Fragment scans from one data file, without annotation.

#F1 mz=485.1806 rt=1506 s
335.1632   5
353.1747   10
381.1692   40
382.1688   11
395.1578   7
397.1671   8
423.1829   13
425.1646   13
439.1745   9
441.1902   46
442.1944   12
457.1852   10
467.1695   8
485.1786   100
